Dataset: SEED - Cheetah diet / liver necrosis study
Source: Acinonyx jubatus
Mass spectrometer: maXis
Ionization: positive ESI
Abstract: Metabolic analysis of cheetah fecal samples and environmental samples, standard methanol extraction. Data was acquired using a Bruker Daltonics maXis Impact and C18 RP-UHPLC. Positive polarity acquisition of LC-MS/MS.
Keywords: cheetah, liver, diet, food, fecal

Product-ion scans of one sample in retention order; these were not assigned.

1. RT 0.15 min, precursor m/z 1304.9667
High [>33%]: 701.962
Mid [8-33%]: 683.950 685.960 702.958 703.952 711.961 1304.971
Low [<8%]: 582.014 622.018 644.008 704.964

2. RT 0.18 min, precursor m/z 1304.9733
High [>33%]: 701.959 703.959
Mid [8-33%]: 683.948 685.947 702.963 711.954 713.950 1304.975
Low [<8%]: 684.967 704.961 705.970

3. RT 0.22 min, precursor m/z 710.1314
High [>33%]: 72.084 89.109 226.954 232.899
Mid [8-33%]: 96.924 98.922 106.952 112.896 114.895 122.926 216.925 234.896 242.928 300.896 304.896 310.840 368.873 527.157

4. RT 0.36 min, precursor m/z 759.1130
High [>33%]: 121.066 622.029
Mid [8-33%]: 138.092 623.031

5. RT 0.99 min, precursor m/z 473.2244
High [>33%]: 195.077 223.072
Mid [8-33%]: 116.072 224.075 294.145 322.141
Low [<8%]: 196.081 232.147

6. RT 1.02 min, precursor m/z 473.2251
High [>33%]: 195.077 223.072
Mid [8-33%]: 116.072 224.076 294.145
Low [<8%]: 122.062 196.079 322.139

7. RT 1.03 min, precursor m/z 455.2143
High [>33%]: 195.078 223.072
Mid [8-33%]: 196.080 224.074 294.146
Low [<8%]: 116.070 136.075 167.059 213.093 276.136 322.139

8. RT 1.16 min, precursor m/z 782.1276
High [>33%]: 144.082
Mid [8-33%]: 145.086 161.107 622.033

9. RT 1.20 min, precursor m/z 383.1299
High [>33%]: 221.014 223.029 225.029
Mid [8-33%]: 159.092 224.034 239.025 241.039 243.042
Low [<8%]: 222.018

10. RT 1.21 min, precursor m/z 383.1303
High [>33%]: 221.014 223.030 225.029
Mid [8-33%]: 159.093 224.032 239.025 241.037 243.041
Low [<8%]: 222.015

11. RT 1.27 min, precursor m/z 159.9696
High [>33%]: 143.075 144.082
Mid [8-33%]: 115.056 117.072
Low [<8%]: 89.043 103.057 118.069 127.057 142.067 155.062

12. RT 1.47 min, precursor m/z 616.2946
High [>33%]: 171.076 393.966 477.987 540.005
Mid [8-33%]: 172.080 244.087 256.167 289.946 331.953 351.959 413.978 415.972 455.990 456.211 475.987 558.026 616.292

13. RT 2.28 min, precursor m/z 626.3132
High [>33%]: 623.031
Mid [8-33%]: 541.012 624.034
Low [<8%]: 286.141 456.210 622.026

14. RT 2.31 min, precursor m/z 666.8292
High [>33%]: 622.028
Mid [8-33%]: 127.089 666.830
Low [<8%]: 143.086 281.123 546.781

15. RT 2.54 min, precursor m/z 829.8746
High [>33%]: 231.135
Mid [8-33%]: 232.140 558.278 655.332 679.299 740.345 748.847 749.347
Low [<8%]: 177.054 332.186 407.192 425.204 559.283 656.332 739.840 740.848 749.853 750.348

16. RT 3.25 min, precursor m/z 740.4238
High [>33%]: 313.189 329.183
Mid [8-33%]: 155.082 157.098 214.122 254.151 285.192 330.181 384.262 385.265 412.253 665.392 740.429
Low [<8%]: 175.108 189.090 314.191 331.185 644.005

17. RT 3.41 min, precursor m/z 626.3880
High [>33%]: 623.031
Mid [8-33%]: 541.011 624.037
Low [<8%]: 622.030

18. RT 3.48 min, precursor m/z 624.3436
High [>33%]: 622.029
Mid [8-33%]: 540.006
Low [<8%]: 477.989 558.019

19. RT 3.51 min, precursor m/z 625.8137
High [>33%]: 622.029 623.032
Mid [8-33%]: 540.006 541.009 624.033
Low [<8%]: 558.019

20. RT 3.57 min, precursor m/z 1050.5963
High [>33%]: 722.422 738.416 1050.592
Mid [8-33%]: 311.177 313.189 329.183 410.241 411.241 566.331 623.350 704.414 723.425 739.421
Low [<8%]: 157.095 254.148 469.276 740.404 975.545

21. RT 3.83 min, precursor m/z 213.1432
High [>33%]: 111.039 113.018 129.049
Mid [8-33%]: 95.006 127.033 130.052 145.043 179.100 195.132 213.144
Low [<8%]: 96.009 113.042 131.052 133.028 146.038 158.931 166.866 197.109

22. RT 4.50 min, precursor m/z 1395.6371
High [>33%]: 229.072 289.093
Mid [8-33%]: 127.039 163.061 169.051 187.060 290.097 421.345 439.358 457.369
Low [<8%]: 103.040 141.019 211.061 230.074 440.361

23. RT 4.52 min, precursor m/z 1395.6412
High [>33%]: 229.071 289.093
Mid [8-33%]: 127.040 163.061 169.051 187.062 290.097 421.349 439.359 457.368
Low [<8%]: 103.041 141.018 145.051 211.060 230.075 458.371

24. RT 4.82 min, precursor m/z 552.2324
High [>33%]: 395.227 413.238 431.246 493.193 511.202
Mid [8-33%]: 184.076 393.206 396.229 411.217 412.218 414.240 429.234 432.246 494.192 495.197 512.210 513.202
Low [<8%]: 136.923

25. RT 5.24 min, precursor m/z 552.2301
High [>33%]: 395.226 413.236 431.248 493.195 511.203 529.214
Mid [8-33%]: 357.277 396.231 414.240 432.251 449.257 494.195 512.207 513.206 530.218 531.217 547.224
Low [<8%]: 495.193

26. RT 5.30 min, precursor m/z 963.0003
High [>33%]: 129.055 331.102 507.129 622.028
Mid [8-33%]: 147.061 508.138

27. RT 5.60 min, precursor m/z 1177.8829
High [>33%]: 357.279 358.282
Mid [8-33%]: 375.290
Low [<8%]: 339.267 376.294

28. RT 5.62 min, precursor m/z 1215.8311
High [>33%]: 823.539 824.543
Mid [8-33%]: 825.547
Low [<8%]: 805.526 821.525

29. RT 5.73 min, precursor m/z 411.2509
High [>33%]: 411.250
Low [<8%]: 107.086 147.122 327.265 333.140

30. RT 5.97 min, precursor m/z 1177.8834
High [>33%]: 357.280
Mid [8-33%]: 358.283 375.291 785.593 786.596
Low [<8%]: 339.270 376.294
